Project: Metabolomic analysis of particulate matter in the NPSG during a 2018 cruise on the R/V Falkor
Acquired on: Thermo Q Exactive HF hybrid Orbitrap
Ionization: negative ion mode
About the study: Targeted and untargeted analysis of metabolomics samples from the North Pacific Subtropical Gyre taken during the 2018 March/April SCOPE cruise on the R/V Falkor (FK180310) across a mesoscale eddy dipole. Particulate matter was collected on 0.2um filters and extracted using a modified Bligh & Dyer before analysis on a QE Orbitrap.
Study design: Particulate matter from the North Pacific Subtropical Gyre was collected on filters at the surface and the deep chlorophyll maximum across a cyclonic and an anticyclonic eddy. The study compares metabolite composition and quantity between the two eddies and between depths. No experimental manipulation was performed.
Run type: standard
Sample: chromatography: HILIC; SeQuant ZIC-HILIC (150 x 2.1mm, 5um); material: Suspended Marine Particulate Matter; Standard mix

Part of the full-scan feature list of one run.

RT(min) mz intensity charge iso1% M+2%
2.13 135.067 1.2e5 - - -
2.13 134.071 9.7e4 - - -
2.14 60.967 4.9e5 - - -
2.14 191.071 2.8e5 - - -
2.14 171.102 2.7e5 - - -
2.14 187.097 1.6e5 - - -
2.14 562.874 8.5e4 - - -
2.14 389.245 7.5e4 - - -
2.16 185.081 3.3e5 - - -
2.16 87.008 3.0e5 - - -
2.16 219.087 2.5e5 - - -
2.16 144.056 1.6e5 - - -
2.16 271.088 1.3e5 - - -
2.16 303.145 1.3e5 - - -
2.16 390.252 1.3e5 - - -
2.16 123.044 1.2e5 - - -
2.16 275.150 1.0e5 - - -
2.16 189.113 8.2e4 - - -
2.17 393.273 5.1e5 - - -
2.17 74.990 2.0e5 - - -
2.17 229.155 1.8e5 - - -
2.17 229.108 1.8e5 - - -
2.17 219.066 1.6e5 - - -
2.17 113.060 1.3e5 - - -
2.17 241.108 1.1e5 - - -
2.17 247.082 1.0e5 - - -
2.17 183.102 9.5e4 - - -
2.17 227.129 9.0e4 - - -
2.19 201.076 5.7e5 - - -
2.19 259.119 5.4e5 - - -
2.19 237.124 5.3e5 - - -
2.19 73.028 5.2e5 - - -
2.19 531.054 3.9e5 - - -
2.19 392.267 3.8e5 - - -
2.19 203.092 3.1e5 - - -
2.19 291.145 2.8e5 - - -
2.19 243.124 2.7e5 - - -
2.19 401.158 2.7e5 - - -
2.19 219.124 2.6e5 - - -
2.19 335.171 2.6e5 - - -
2.19 229.072 2.4e5 - - -
2.19 157.086 2.0e5 - - -
2.19 406.109 2.0e5 - - -
2.19 391.261 1.6e5 - - -
2.19 243.087 1.4e5 - - -
2.19 199.097 1.0e5 - - -
2.19 92.020 7.8e4 - - -
2.20 348.085 4.0e5 - - -
2.20 135.044 3.0e5 - - -
2.20 245.103 2.5e5 - - -
2.20 363.099 1.8e5 - - -
2.20 269.067 1.6e5 - - -
2.20 60.979 1.3e5 - - -
2.20 146.071 1.3e5 - - -
2.20 93.008 1.2e5 - - -
2.20 153.091 9.9e4 - - -
2.22 129.055 3.3e5 - - -
2.22 83.013 2.6e5 - - -
2.22 273.098 1.9e5 - - -
2.22 78.918 1.7e5 - - -
2.23 97.065 2.1e5 - - -
2.23 168.004 1.1e5 - - -
2.25 210.059 1.3e5 - - -
2.25 185.154 1.3e5 - - -
2.26 114.935 5.9e5 - - -
2.26 134.981 2.2e5 - - -
2.26 150.055 1.0e5 - - -
2.26 127.075 7.7e4 - - -
2.28 133.984 2.1e5 - - -
2.31 171.067 4.7e5 - - -
2.31 130.040 4.7e5 - - -
2.31 80.964 4.0e5 - - -
2.31 133.051 4.0e5 - - -
2.31 150.066 3.5e5 - - -
2.31 159.066 3.2e5 - - -
2.31 186.078 3.0e5 - - -
2.31 162.066 2.6e5 - - -
2.31 122.035 2.1e5 - - -
2.32 60.869 5.0e5 - - -
2.32 60.974 1.7e5 - - -
2.32 157.015 1.3e5 - - -
2.34 146.024 1.3e5 - - -
2.34 137.035 1.2e5 - - -
2.34 96.008 1.1e5 - - -
2.34 125.060 9.6e4 - - -
2.35 148.051 3.7e5 - - -
2.35 61.036 2.4e5 - - -
2.35 149.046 1.7e5 - - -
2.35 202.073 1.5e5 - - -
2.35 161.046 1.3e5 - - -
2.35 158.007 9.5e4 - - -
2.35 117.055 8.8e4 - - -
2.37 205.127 5.8e5 - - -
2.37 173.045 4.0e5 - - -
2.37 97.039 1.1e5 - - -
2.37 269.067 1.0e5 - - -
2.38 85.028 4.7e5 - - -
2.38 236.093 2.5e5 - - -
2.40 82.040 5.1e5 - - -
2.40 90.970 4.8e5 - - -
2.40 296.082 4.1e5 - - -
2.40 131.035 3.5e5 - - -
2.40 66.009 3.1e5 - - -
2.40 146.053 2.2e5 - - -
2.40 96.055 1.5e5 - - -
2.41 92.024 5.7e5 - - -
2.41 65.013 5.6e5 - - -
2.41 68.013 4.3e5 - - -
2.41 157.051 4.2e5 - - -
2.41 123.055 3.7e5 - - -
2.41 163.062 3.5e5 - - -
2.41 111.055 2.6e5 - - -
2.41 189.077 2.3e5 - - -
2.41 190.974 1.2e5 - - -
2.41 133.040 1.2e5 - - -
2.41 240.101 9.7e4 - - -
2.43 60.869 4.0e5 - - -
2.43 336.062 2.2e5 - - -
2.43 135.055 8.0e4 - - -
2.44 227.355 1.4e5 - - -
2.44 61.009 1.4e5 - - -
2.44 61.009 1.4e5 - - -
2.44 101.034 8.9e4 - - -
2.46 226.093 1.8e5 - - -
2.46 60.974 1.3e5 - - -
2.47 140.965 5.0e5 1 14 -
2.47 82.029 4.5e5 - - -
2.47 81.045 3.5e5 - - -
2.47 124.051 2.1e5 - - -
2.47 108.056 1.3e5 - - -
2.49 134.035 3.9e5 - - -
2.49 121.051 3.7e5 - - -
2.49 132.074 2.2e5 - - -
2.49 152.996 8.9e4 - - -
2.49 125.899 8.3e4 - - -
2.50 187.061 1.9e5 - - -
2.50 209.045 1.5e5 - - -
2.50 117.928 1.2e5 - - -
2.52 226.106 7.6e4 - - -
2.53 256.947 6.7e4 - - -
2.55 172.976 2.1e5 - - -
2.55 227.350 1.8e5 - - -
2.55 273.098 1.1e5 - - -
2.55 202.073 7.9e4 - - -
2.56 66.009 2.6e5 - - -
2.56 213.089 1.6e5 - - -
2.56 198.078 1.6e5 - - -
2.56 214.080 6.4e4 - - -
2.58 61.002 4.5e5 - - -
2.58 215.074 9.5e4 - - -
2.58 78.966 8.2e4 - - -
2.59 146.071 1.6e5 - - -
2.61 60.975 1.2e5 - - -
2.61 155.999 1.1e5 - - -
2.61 185.154 1.1e5 - - -
2.63 307.140 1.4e5 - - -
2.63 142.962 9.5e4 - - -
2.63 119.034 8.1e4 - - -
2.64 213.073 1.0e5 - - -
2.64 200.173 8.0e4 - - -
2.66 238.948 1.2e5 - - -
2.66 117.091 1.1e5 - - -
2.67 75.008 5.0e5 - - -
2.69 315.145 1.1e5 - - -
2.69 168.004 9.7e4 - - -
2.69 148.069 7.4e4 - - -
2.70 201.113 1.4e5 - - -
2.70 239.140 1.1e5 - - -
2.70 391.198 1.1e5 - - -
2.72 95.979 4.3e5 - - -
2.72 61.036 2.6e5 - - -
2.72 95.024 2.1e5 - - -
2.72 154.946 1.9e5 - - -
2.72 128.034 1.1e5 - - -
2.72 303.145 7.9e4 - - -
2.75 60.980 1.4e5 - - -
2.75 61.006 1.3e5 - - -
2.75 89.023 1.0e5 - - -
2.76 61.004 1.6e5 - - -
2.76 246.930 1.4e5 - - -
2.76 227.201 1.1e5 - - -
2.78 199.097 8.5e4 - - -
2.79 121.040 5.8e5 - - -
2.79 105.045 4.3e5 - - -
2.79 136.051 2.8e5 - - -
2.79 111.019 1.9e5 - - -
2.79 99.019 1.9e5 - - -
2.79 96.055 1.6e5 - - -
2.79 110.035 1.3e5 - - -
2.81 96.008 9.1e4 - - -
2.82 347.171 1.5e5 - - -
2.84 136.076 1.2e5 - - -
2.84 273.098 1.2e5 - - -
2.84 158.007 8.4e4 - - -
2.87 123.901 2.4e5 - - -
2.87 61.009 1.7e5 - - -
2.89 122.032 1.1e5 - - -
2.89 331.176 9.1e4 - - -
2.92 61.027 3.0e5 - - -
2.92 328.906 1.1e5 - - -
2.93 61.017 5.1e5 - - -
2.93 155.070 1.2e5 - - -
2.95 124.990 5.5e5 - - -
2.95 125.899 2.3e5 - - -
2.95 60.957 2.1e5 - - -
2.95 61.010 1.9e5 - - -
2.96 229.144 9.9e4 - - -
2.99 96.959 3.0e5 - - -
2.99 417.838 2.6e5 - - -
2.99 239.140 1.1e5 - - -
2.99 201.124 7.7e4 - - -
3.00 515.771 3.9e5 - - -
3.00 419.837 2.2e5 - - -
3.00 649.809 2.2e5 - - -
3.00 284.268 2.1e5 - - -
3.00 506.771 1.8e5 - - -
3.00 198.864 1.7e5 - - -
3.00 526.735 1.5e5 - - -
3.00 257.103 1.0e5 - - -
3.00 125.015 1.0e5 - - -
3.02 272.083 4.2e5 - - -
3.02 430.835 3.7e5 - - -
3.02 285.800 3.6e5 - - -
3.02 519.768 2.5e5 - - -
3.02 385.731 2.1e5 - - -
3.02 508.769 2.1e5 - - -
3.02 146.071 2.0e5 - - -
3.02 61.998 1.7e5 - - -
3.02 394.696 1.6e5 - - -
3.02 115.932 1.2e5 - - -
3.02 241.108 1.2e5 - - -
3.02 510.767 9.4e4 - - -
3.02 307.140 7.9e4 - - -
3.04 194.868 5.8e5 - - -
3.04 79.956 4.8e5 - - -
3.04 517.769 4.8e5 - - -
3.04 296.798 4.4e5 - - -
3.04 381.735 2.1e5 - - -
3.04 283.801 1.9e5 - - -
3.04 133.038 1.9e5 - - -
3.04 606.703 1.5e5 - - -
3.04 740.740 8.0e4 - - -
3.05 294.765 1.6e5 - - -
3.05 130.930 1.5e5 - - -
3.05 296.763 1.1e5 - - -
3.07 124.014 4.4e5 - - -
3.07 125.899 3.6e5 - - -
3.07 383.733 2.8e5 - - -
3.07 301.768 2.5e5 - - -
3.07 149.059 1.6e5 - - -
3.07 597.702 1.2e5 - - -
3.07 376.731 1.1e5 - - -
3.08 216.830 3.5e5 - - -
3.08 227.345 1.8e5 - - -
3.08 205.832 1.7e5 - - -
3.08 117.937 1.6e5 - - -
3.08 287.798 1.4e5 - - -
3.08 124.010 1.2e5 - - -
3.08 608.701 8.8e4 - - -
3.10 107.933 3.0e5 - - -
3.10 392.699 1.2e5 - - -
3.10 292.767 1.1e5 - - -
3.10 132.867 9.6e4 - - -
3.11 303.765 3.8e5 - - -
3.11 338.910 2.1e5 - - -
3.11 223.798 1.5e5 - - -
3.13 435.805 2.7e5 - - -
3.13 186.078 2.6e5 - - -
3.13 305.763 2.1e5 - - -
3.13 227.348 1.4e5 - - -
3.13 249.098 1.2e5 - - -
3.13 221.800 9.3e4 - - -
3.13 119.034 7.1e4 - - -
3.14 102.027 1.5e5 - - -
3.14 243.087 9.6e4 - - -
3.14 305.125 8.4e4 - - -
3.16 115.939 2.7e5 - - -
3.16 201.124 8.7e4 - - -
3.17 92.024 5.6e5 - - -
3.17 65.013 5.6e5 - - -
3.17 196.866 4.9e5 - - -
3.17 136.051 4.1e5 - - -
3.17 107.024 3.2e5 - - -
3.17 122.035 2.9e5 - - -
3.17 95.024 2.2e5 - - -
3.17 84.008 1.5e5 - - -
3.17 229.108 1.4e5 - - -
3.17 115.932 1.0e5 - - -
3.17 206.870 1.0e5 - - -
3.19 437.802 2.5e5 - - -
3.19 348.870 2.4e5 - - -
3.19 60.974 1.7e5 - - -
3.19 303.145 1.0e5 - - -
3.20 346.872 2.9e5 - - -
3.20 127.896 1.9e5 - - -
3.20 275.150 1.0e5 - - -
3.22 147.065 5.9e5 - - -
3.22 164.107 5.7e5 - - -
3.22 96.976 3.3e5 - - -
3.22 651.807 1.9e5 - - -
3.22 271.119 1.4e5 - - -
3.22 119.060 1.2e5 - - -
3.23 185.154 1.6e5 - - -
3.23 391.198 1.2e5 - - -
3.25 201.113 1.2e5 - - -
3.25 192.981 1.0e5 - - -
3.26 135.043 1.2e5 - - -
3.28 60.870 5.2e5 - - -
3.28 250.095 4.3e5 - - -
3.29 290.075 1.8e5 - - -
3.29 246.930 1.1e5 - - -
3.29 328.906 1.1e5 - - -
3.31 128.034 8.8e4 - - -
3.32 196.910 1.7e5 - - -
3.32 137.939 1.1e5 - - -
3.32 214.080 8.8e4 - - -
3.32 89.023 8.2e4 - - -
3.34 144.056 1.4e5 - - -
3.36 145.051 5.5e5 - - -
3.36 120.056 5.2e5 - - -
3.36 68.013 4.8e5 - - -
3.36 121.051 4.5e5 - - -
3.36 81.045 4.4e5 - - -
3.36 150.066 3.6e5 - - -
3.36 136.051 3.6e5 - - -
3.36 134.035 3.6e5 - - -
3.36 148.051 3.5e5 - - -
3.36 133.051 3.4e5 - - -
3.36 118.040 3.4e5 - - -
3.36 163.062 3.4e5 - - -
3.36 171.067 3.3e5 - - -
3.36 130.040 3.3e5 - - -
3.36 159.066 3.0e5 - - -
3.36 110.035 2.9e5 - - -
3.36 157.050 2.9e5 - - -
3.36 124.050 2.9e5 - - -
3.36 122.035 2.8e5 - - -
3.36 138.066 2.8e5 - - -
3.36 95.024 2.4e5 - - -
3.36 175.062 2.3e5 - - -
3.36 162.066 1.9e5 - - -
3.36 96.056 1.5e5 - - -
3.36 141.055 1.2e5 - - -
3.36 191.093 9.9e4 - - -
3.37 82.029 4.6e5 - - -
3.37 65.997 3.5e5 - - -
3.37 61.027 3.0e5 - - -
3.37 187.061 1.5e5 - - -
3.39 198.923 9.7e4 - - -
3.40 134.071 1.2e5 - - -
3.40 213.073 1.0e5 - - -
3.42 117.055 5.5e5 - - -
3.42 133.991 1.8e5 - - -
3.42 157.015 1.3e5 - - -
3.42 257.103 1.3e5 - - -
3.42 219.124 1.1e5 - - -
3.42 435.804 9.7e4 - - -
3.43 239.056 2.4e5 - - -
3.43 335.171 1.7e5 - - -
3.43 60.979 1.4e5 - - -
3.43 96.008 9.5e4 - - -
3.45 60.870 5.8e5 - - -
3.45 123.901 4.8e5 - - -
3.45 101.034 7.9e4 - - -
3.45 142.962 7.8e4 - - -
3.46 227.129 1.1e5 - - -
3.46 315.145 1.0e5 - - -
3.48 233.103 1.4e5 - - -
3.48 90.009 1.1e5 - - -
3.49 105.045 4.2e5 - - -
3.49 123.055 3.1e5 - - -
3.49 111.055 2.6e5 - - -
3.49 137.035 2.4e5 - - -
3.49 149.046 1.6e5 - - -
3.49 97.039 1.6e5 - - -
3.49 100.039 1.2e5 - - -
3.49 155.070 1.2e5 - - -
3.49 243.087 7.9e4 - - -
3.51 131.035 2.2e5 - - -
3.51 113.060 2.1e5 - - -
3.51 99.019 1.7e5 - - -
3.51 60.979 1.5e5 - - -
3.51 172.062 1.2e5 - - -
3.52 562.874 3.1e5 - - -
3.52 137.939 1.2e5 - - -
3.52 347.171 1.1e5 - - -
3.52 131.070 1.1e5 - - -
3.52 93.045 1.0e5 - - -
3.52 227.201 1.0e5 - - -
3.52 198.956 7.4e4 - - -
3.54 391.198 1.2e5 - - -
3.54 77.968 1.1e5 - - -
3.54 190.974 1.0e5 - - -
3.55 61.017 4.9e5 - - -
3.55 60.870 3.7e5 - - -
3.55 102.027 6.7e4 - - -
3.57 60.967 5.4e5 - - -
3.57 336.328 1.9e5 - - -
3.57 155.999 1.1e5 - - -
3.58 61.004 2.0e5 - - -
